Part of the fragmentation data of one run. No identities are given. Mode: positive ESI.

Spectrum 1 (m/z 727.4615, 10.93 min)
+++ above 25% of base peak:
727.459
++ 5-25%:
133.083; 158.961; 184.891; 211.066; 226.949; 252.876; 290.183; 299.104; 320.856; 355.231; 362.928; 372.166; 388.969; 442.873; 449.282; 453.298; 455.305; 474.388; 524.822; 526.145; 533.332; 569.377; 592.813; 593.821; 641.444; 643.535; 657.916; 658.569; 664.436; 685.439; 724.539; 725.246; 725.397; 725.472; 725.609

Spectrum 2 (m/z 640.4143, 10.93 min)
+++ above 25% of base peak:
640.408
++ 5-25%:
108.080; 174.009; 226.956; 232.086; 245.104; 255.230; 265.970; 272.078; 301.216; 388.890; 393.239; 401.937; 402.940; 404.320; 430.924; 449.261; 454.070; 456.310; 505.059; 513.268; 549.349; 553.301; 558.253; 569.309; 570.798; 571.311; 573.831; 594.277; 594.500; 599.090; 603.521; 637.385; 638.395; 638.620; 638.681

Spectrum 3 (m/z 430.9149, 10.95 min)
+++ above 25% of base peak:
226.951; 429.321
++ 5-25%:
90.978; 102.092; 129.993; 141.171; 149.025; 158.964; 179.945; 227.869; 227.958; 229.775; 265.958; 285.129; 291.119; 293.180; 294.180; 294.932; 308.185; 311.299; 339.181; 357.041; 359.124; 361.186; 362.923; 416.252; 427.242; 428.327; 429.228; 429.284; 430.912

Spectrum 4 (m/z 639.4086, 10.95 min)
+++ above 25% of base peak:
639.407
++ 5-25%:
100.113; 129.988; 139.070; 155.072; 162.908; 167.109; 184.889; 226.951; 227.203; 265.958; 271.094; 282.317; 300.967; 367.073; 391.906; 401.944; 407.198; 419.217; 430.921; 432.289; 432.421; 469.915; 490.451; 492.564; 501.946; 507.159; 569.311; 570.325; 588.396; 618.917; 635.389; 637.242; 637.330; 637.404; 637.448

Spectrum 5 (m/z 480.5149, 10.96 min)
+++ above 25% of base peak:
256.266; 441.297; 480.511
++ 5-25%:
129.172; 141.162; 169.191; 200.129; 226.949; 228.226; 238.023; 245.101; 254.290; 257.263; 275.166; 276.166; 278.959; 280.974; 291.241; 293.170; 321.305; 328.198; 334.186; 343.904; 372.058; 393.144; 418.427; 437.264; 438.464; 442.297; 461.163; 474.798; 475.254; 477.279; 477.330; 478.312; 478.361

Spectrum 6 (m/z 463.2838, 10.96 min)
+++ above 25% of base peak:
127.145; 158.023; 158.966; 190.893; 226.952; 226.981; 242.280; 243.117; 270.315; 272.245; 275.167; 284.803; 293.167; 320.182; 350.174; 377.085; 385.182; 392.214; 393.210; 393.286; 395.144; 397.184; 404.187; 461.158; 461.227; 461.285; 461.385

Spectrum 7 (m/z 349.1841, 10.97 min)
+++ above 25% of base peak:
349.183
++ 5-25%:
228.209; 307.166; 347.142
+ below 5%:
160.131; 199.134; 226.951; 235.134; 274.154; 333.125; 334.925

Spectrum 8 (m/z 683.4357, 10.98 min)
+++ above 25% of base peak:
683.434
++ 5-25%:
120.956; 151.129; 159.970; 202.085; 224.965; 226.952; 243.117; 247.172; 251.187; 257.085; 263.168; 277.894; 289.092; 320.878; 325.081; 358.363; 385.261; 389.853; 400.289; 435.245; 461.399; 509.925; 510.824; 512.828; 544.835; 555.375; 613.349; 614.352; 629.395; 659.173; 670.334; 679.494; 681.384
+ below 5%:
151.147; 167.101

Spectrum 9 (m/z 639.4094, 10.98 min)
+++ above 25% of base peak:
639.409
++ 5-25%:
111.040; 155.107; 158.961; 203.028; 215.087; 226.954; 227.954; 243.122; 243.925; 259.077; 265.966; 277.194; 283.258; 284.267; 327.334; 331.181; 333.950; 428.837; 437.147; 456.823; 501.501; 502.933; 504.930; 506.000; 508.990; 551.246; 553.287; 557.243; 569.312; 572.303; 573.832; 607.244; 608.849; 635.441; 636.907

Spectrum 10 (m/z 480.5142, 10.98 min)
+++ above 25% of base peak:
256.263; 441.296; 480.515
++ 5-25%:
94.881; 111.084; 127.156; 133.065; 141.163; 150.821; 158.957; 184.888; 209.036; 226.125; 227.200; 228.233; 258.104; 285.285; 306.891; 307.198; 308.193; 309.189; 315.149; 349.006; 354.160; 364.884; 380.424; 415.259; 423.062; 442.299; 461.258; 477.216; 477.327; 478.268; 478.314
+ below 5%:
293.183; 478.397

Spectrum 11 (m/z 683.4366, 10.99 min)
+++ above 25% of base peak:
683.435
++ 5-25%:
201.091; 226.952; 279.173; 284.815; 446.386; 568.881; 670.444
+ below 5%:
106.954; 126.063; 127.035; 129.988; 132.985; 199.109; 237.110; 259.125; 346.253; 352.802; 374.243; 409.114; 410.415; 456.841; 460.398; 476.206; 481.873; 535.584; 540.926; 550.761; 557.286; 561.773; 613.338; 621.338; 635.909; 636.667; 679.482; 681.574

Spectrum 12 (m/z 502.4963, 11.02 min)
+++ above 25% of base peak:
226.950; 502.493
++ 5-25%:
184.888; 185.894; 190.907; 213.034; 226.918; 227.956; 228.952; 252.889; 270.976; 296.992; 301.154; 320.862; 347.241; 352.737; 362.917; 388.853; 388.937; 389.868; 401.220; 433.240; 437.231; 441.294; 445.392; 474.815; 477.221; 496.304; 496.800; 496.831; 500.517; 500.810
+ below 5%:
133.083; 459.214

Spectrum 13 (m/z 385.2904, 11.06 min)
+++ above 25% of base peak:
342.220; 344.220
++ 5-25%:
147.022; 148.998; 162.040; 184.893; 194.065; 201.069; 202.090; 209.035; 217.103; 218.100; 219.095; 221.100; 231.117; 233.120; 259.148; 261.142; 273.163; 275.162; 275.912; 299.163; 301.118; 314.184; 315.209; 316.215; 317.204; 320.862; 340.215; 343.224; 345.219; 363.766; 371.241; 383.204; 383.241; 385.287

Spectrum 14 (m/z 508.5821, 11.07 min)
+++ above 25% of base peak:
508.581
++ 5-25%:
166.089; 254.288; 256.300; 282.320; 343.196; 469.318
+ below 5%:
116.105; 155.077; 221.844; 252.962; 265.951; 268.296; 283.180; 283.314; 284.303; 304.980; 311.187; 335.191; 339.196; 363.323; 371.797; 422.230; 423.155; 427.284; 431.734; 440.157; 441.295; 459.216; 465.134; 505.356; 505.484; 506.262; 506.567; 506.854

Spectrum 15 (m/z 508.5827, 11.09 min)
+++ above 25% of base peak:
508.579
++ 5-25%:
254.285; 256.296; 270.985; 417.242; 441.289; 466.496; 496.808; 505.331; 506.532
+ below 5%:
94.062; 111.122; 171.058; 186.891; 255.285; 258.272; 282.320; 302.163; 304.983; 318.162; 349.172; 362.928; 381.192; 393.037; 402.464; 430.680; 438.230; 442.309; 469.325; 472.246; 492.544; 499.305; 506.423; 506.956

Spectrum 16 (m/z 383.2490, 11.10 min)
+++ above 25% of base peak:
342.220
++ 5-25%:
104.976; 131.963; 147.001; 161.039; 165.038; 174.006; 175.058; 189.055; 208.084; 215.055; 243.120; 245.125; 259.148; 260.160; 261.149; 272.137; 282.313; 284.142; 315.208; 316.213; 343.220; 344.220; 345.226; 380.221; 381.173; 381.273
+ below 5%:
123.057; 184.893; 216.926; 231.885; 247.124; 287.129; 342.278; 363.774; 380.734

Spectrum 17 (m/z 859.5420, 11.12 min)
+++ above 25% of base peak:
226.952; 438.501; 441.290; 859.539
++ 5-25%:
149.105; 158.970; 200.948; 253.075; 289.040; 293.234; 315.229; 388.851; 405.929; 405.957; 424.482; 430.221; 430.907; 432.888; 439.864; 440.503; 446.791; 448.956; 482.312; 490.335; 494.579; 504.941; 515.890; 525.883; 591.373; 605.893; 607.879; 636.427; 643.955; 686.458; 757.974; 771.480

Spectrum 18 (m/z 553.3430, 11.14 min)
+++ above 25% of base peak:
497.279; 498.282
++ 5-25%:
441.217; 499.286; 551.354; 551.639
+ below 5%:
124.084; 158.965; 210.916; 226.952; 234.165; 252.067; 287.141; 352.906; 360.983; 385.281; 442.215; 469.208; 490.284; 492.564; 497.467; 525.908; 537.210; 545.745; 550.628; 551.584

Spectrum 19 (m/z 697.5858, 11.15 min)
+++ above 25% of base peak:
226.951; 415.336; 697.586
++ 5-25%:
118.970; 126.074; 135.084; 145.130; 242.937; 312.298; 320.856; 362.978; 366.898; 372.908; 415.883; 430.910; 441.334; 447.100; 458.364; 459.230; 459.385; 495.325; 498.893; 499.929; 512.773; 540.601; 545.513; 561.461; 564.809; 566.887; 613.336; 645.924; 650.566; 660.856; 684.653; 694.948; 695.449

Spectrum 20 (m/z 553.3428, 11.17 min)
+++ above 25% of base peak:
497.277; 498.283; 551.355
++ 5-25%:
147.994; 184.886; 215.084; 226.959; 240.271; 298.360; 304.180; 315.103; 332.181; 352.896; 371.238; 385.160; 401.930; 413.229; 441.218; 455.308; 483.210; 489.777; 492.557; 494.563; 497.715; 499.274; 500.285; 509.363; 518.323; 520.586; 550.367; 550.565; 550.620; 551.278; 551.575; 551.633; 551.835

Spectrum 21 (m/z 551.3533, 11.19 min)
+++ above 25% of base peak:
551.349
++ 5-25%:
127.041; 137.108; 141.053; 155.069; 214.089; 226.949; 230.119; 252.870; 264.100; 264.275; 308.108; 315.177; 327.225; 401.928; 413.228; 417.125; 418.956; 441.214; 450.733; 464.512; 465.292; 466.537; 467.189; 477.251; 481.257; 481.534; 484.290; 486.851; 497.278; 498.275; 508.543; 516.343; 548.858; 549.271; 549.336

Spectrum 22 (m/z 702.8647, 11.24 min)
+++ above 25% of base peak:
158.962; 226.952; 362.924; 430.910; 566.893
++ 5-25%:
90.978; 129.099; 227.948; 264.266; 276.161; 323.338; 363.935; 401.941; 416.335; 417.333; 419.352; 420.126; 422.430; 431.918; 433.875; 469.926; 475.301; 482.308; 498.899; 499.902; 504.835; 571.159; 584.372; 609.766; 619.513; 636.905; 639.394; 672.958; 683.558; 699.593; 700.577

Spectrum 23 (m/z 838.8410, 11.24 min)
+++ above 25% of base peak:
226.950; 362.927; 430.915; 702.868
++ 5-25%:
158.964; 226.888; 265.960; 284.975; 292.237; 294.936; 309.132; 317.215; 327.135; 354.889; 360.241; 379.919; 429.157; 439.143; 450.979; 469.910; 473.818; 498.912; 536.563; 550.744; 566.886; 568.883; 634.877; 673.448; 703.856; 739.497; 770.845; 771.854; 783.875; 785.564; 820.712; 838.838

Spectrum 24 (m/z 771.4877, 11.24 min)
+++ above 25% of base peak:
158.963; 226.951; 362.925; 430.912; 498.902; 566.889; 771.482
++ 5-25%:
134.993; 227.949; 231.095; 265.953; 265.976; 292.969; 294.939; 325.690; 331.712; 388.246; 391.169; 395.250; 419.380; 454.290; 470.937; 496.379; 500.905; 545.479; 576.350; 601.396; 636.865; 642.922; 650.945; 664.025; 722.996; 723.960; 731.428; 768.416; 769.497

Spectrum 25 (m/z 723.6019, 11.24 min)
+++ above 25% of base peak:
441.346; 723.599
++ 5-25%:
129.105; 158.965; 166.163; 173.055; 176.068; 177.044; 222.960; 223.962; 226.801; 247.199; 249.923; 265.957; 268.306; 295.858; 311.197; 381.216; 445.295; 449.931; 459.334; 471.158; 484.299; 488.394; 499.892; 503.325; 537.924; 556.849; 575.369; 675.603; 676.614; 685.432; 701.517; 711.457; 720.158; 721.513

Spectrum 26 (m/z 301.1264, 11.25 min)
+++ above 25% of base peak:
301.126
++ 5-25%:
109.061; 134.070; 163.079; 184.888; 259.108; 299.190
+ below 5%:
165.012

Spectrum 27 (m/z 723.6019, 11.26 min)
+++ above 25% of base peak:
441.346; 723.601
++ 5-25%:
129.104; 158.962; 200.949; 226.950; 229.085; 236.151; 243.943; 252.877; 282.992; 296.862; 310.712; 362.921; 381.304; 385.913; 401.940; 420.898; 421.895; 442.348; 443.360; 502.412; 510.323; 524.680; 529.015; 634.903; 655.610; 657.372; 675.596; 676.618; 677.604; 684.755; 686.431; 719.821; 721.533; 721.707

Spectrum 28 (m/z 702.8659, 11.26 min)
+++ above 25% of base peak:
158.965; 226.952; 430.913; 699.591
++ 5-25%:
93.939; 129.120; 226.996; 228.951; 257.097; 283.227; 289.180; 292.254; 298.961; 329.982; 345.970; 362.920; 384.901; 401.944; 415.325; 416.322; 417.339; 424.265; 432.925; 454.282; 490.318; 498.899; 567.915; 568.911; 608.867; 620.899; 633.394; 636.855; 671.920; 677.208; 700.596; 700.890

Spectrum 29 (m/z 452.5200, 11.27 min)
+++ above 25% of base peak:
452.519
++ 5-25%:
127.153; 141.129; 170.119; 175.023; 198.227; 203.130; 216.924; 226.253; 226.957; 246.999; 254.287; 256.265; 285.059; 291.897; 301.192; 314.965; 336.920; 353.208; 383.200; 385.167; 389.337; 399.965; 408.444; 411.014; 419.250; 436.508; 449.289; 450.210; 450.248

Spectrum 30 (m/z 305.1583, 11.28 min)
+++ above 25% of base peak:
305.157
++ 5-25%:
128.955; 262.838; 288.354; 303.106; 303.137
+ below 5%:
143.892; 231.038; 253.171; 266.181; 281.902; 303.167

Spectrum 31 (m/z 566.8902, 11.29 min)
+++ above 25% of base peak:
158.963; 226.950; 294.936; 362.925; 430.913; 564.619; 565.351
++ 5-25%:
90.976; 120.021; 122.095; 129.983; 133.084; 158.020; 184.890; 202.059; 227.965; 239.869; 242.255; 268.292; 285.290; 296.937; 324.319; 327.928; 334.906; 338.148; 340.366; 364.898; 420.122; 496.844; 502.494; 502.526; 518.557; 519.437; 563.383; 563.834; 564.235

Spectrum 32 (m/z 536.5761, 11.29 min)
+++ above 25% of base peak:
265.957; 536.576
++ 5-25%:
122.100; 200.952; 226.956; 227.953; 256.258; 266.962; 270.281; 278.295; 284.294; 286.323; 291.122; 297.291; 308.307; 312.318; 336.924; 362.928; 407.141; 438.451; 450.506; 453.786; 456.303; 469.333; 469.932; 471.776; 472.809; 488.759; 492.540; 493.549; 494.527; 520.578; 530.311; 532.482; 533.330; 534.567

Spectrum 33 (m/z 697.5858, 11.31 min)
+++ above 25% of base peak:
415.329; 697.585
++ 5-25%:
416.333; 430.916; 694.476
+ below 5%:
109.096; 122.095; 133.086; 165.014; 177.071; 187.052; 210.038; 210.125; 218.919; 226.953; 227.957; 236.148; 283.268; 285.170; 293.201; 294.877; 349.396; 402.360; 441.294; 441.348; 442.093; 507.998; 527.996; 561.201; 566.891; 626.915; 627.154; 649.601; 664.416; 693.471; 694.562

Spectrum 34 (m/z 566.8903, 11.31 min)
+++ above 25% of base peak:
158.965; 226.952; 294.939; 362.923; 430.915; 564.619
++ 5-25%:
122.097; 158.100; 160.969; 215.920; 228.955; 254.278; 295.099; 311.306; 337.227; 349.977; 391.292; 413.209; 464.533; 471.712; 498.912; 499.226; 502.491; 506.563; 511.552; 520.588; 521.585; 526.417; 529.813; 536.580; 537.574; 547.313; 563.504; 564.364; 565.295; 565.354

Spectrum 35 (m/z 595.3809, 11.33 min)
+++ above 25% of base peak:
595.382
++ 5-25%:
158.964; 184.886; 226.953; 282.311; 294.939; 362.930; 456.850; 525.288
+ below 5%:
111.047; 147.997; 170.097; 191.124; 229.097; 256.262; 273.133; 284.297; 320.859; 338.933; 389.134; 411.165; 430.912; 461.032; 469.264; 471.215; 510.280; 538.589; 548.334; 553.379; 554.348; 558.832; 558.926; 573.398; 592.373; 593.346; 593.643

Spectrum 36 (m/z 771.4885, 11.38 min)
+++ above 25% of base peak:
226.950; 430.911; 498.901; 771.486
++ 5-25%:
108.079; 158.965; 175.102; 178.131; 197.980; 228.948; 238.081; 294.938; 319.010; 321.671; 362.927; 431.908; 432.916; 457.292; 468.309; 490.364; 511.324; 530.845; 559.139; 566.887; 605.417; 620.405; 634.872; 641.184; 670.943; 703.867; 754.699; 767.514; 768.258; 768.507; 769.015; 769.592

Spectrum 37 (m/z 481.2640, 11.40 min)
+++ above 25% of base peak:
481.261
++ 5-25%:
438.461; 441.295; 442.299; 446.282
+ below 5%:
133.085; 135.088; 166.089; 186.149; 203.132; 222.965; 226.957; 228.230; 229.120; 251.192; 271.277; 276.226; 294.172; 297.174; 322.308; 325.057; 327.336; 335.281; 343.228; 351.198; 354.383; 395.210; 404.683; 438.513; 461.427; 478.266; 479.144; 479.242; 479.284; 479.359; 479.536

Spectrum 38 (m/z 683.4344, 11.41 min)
+++ above 25% of base peak:
683.430
++ 5-25%:
99.043; 207.029; 226.046; 226.946; 243.119; 243.942; 265.944; 268.002; 341.034; 343.981; 352.844; 365.944; 368.167; 375.200; 375.894; 380.924; 428.036; 428.283; 430.900; 434.944; 446.384; 459.262; 488.358; 489.894; 513.880; 520.934; 546.045; 591.857; 599.230; 613.334; 614.367; 639.393; 642.189; 680.453; 681.402

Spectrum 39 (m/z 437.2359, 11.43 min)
+++ above 25% of base peak:
437.234
++ 5-25%:
184.893; 186.182; 186.216; 187.190; 197.194; 197.972; 214.218; 228.239; 229.235; 242.247; 340.965; 371.164; 393.211; 406.218; 434.171; 435.294
+ below 5%:
214.264; 253.874; 270.285; 320.864; 382.375; 394.400; 430.275; 431.821; 434.277

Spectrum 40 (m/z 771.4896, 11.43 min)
+++ above 25% of base peak:
226.951; 430.917; 566.891; 771.485
++ 5-25%:
143.068; 158.964; 197.966; 227.957; 265.957; 271.143; 291.860; 325.238; 362.929; 366.912; 374.234; 398.339; 432.909; 441.281; 498.898; 502.883; 503.280; 540.359; 550.119; 570.912; 575.386; 626.411; 631.797; 634.881; 637.312; 650.448; 701.405; 745.001; 755.621; 767.936; 768.800; 769.733

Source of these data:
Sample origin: Cyanobacteria
Mass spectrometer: maXis
Preparation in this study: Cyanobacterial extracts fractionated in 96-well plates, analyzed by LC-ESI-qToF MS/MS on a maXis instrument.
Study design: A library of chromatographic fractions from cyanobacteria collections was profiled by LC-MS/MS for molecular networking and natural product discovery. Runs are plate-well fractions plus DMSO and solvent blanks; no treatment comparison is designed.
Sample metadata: method: LC-ESI-qToF MS/MS, maXis
Dataset: Cyanobacteria
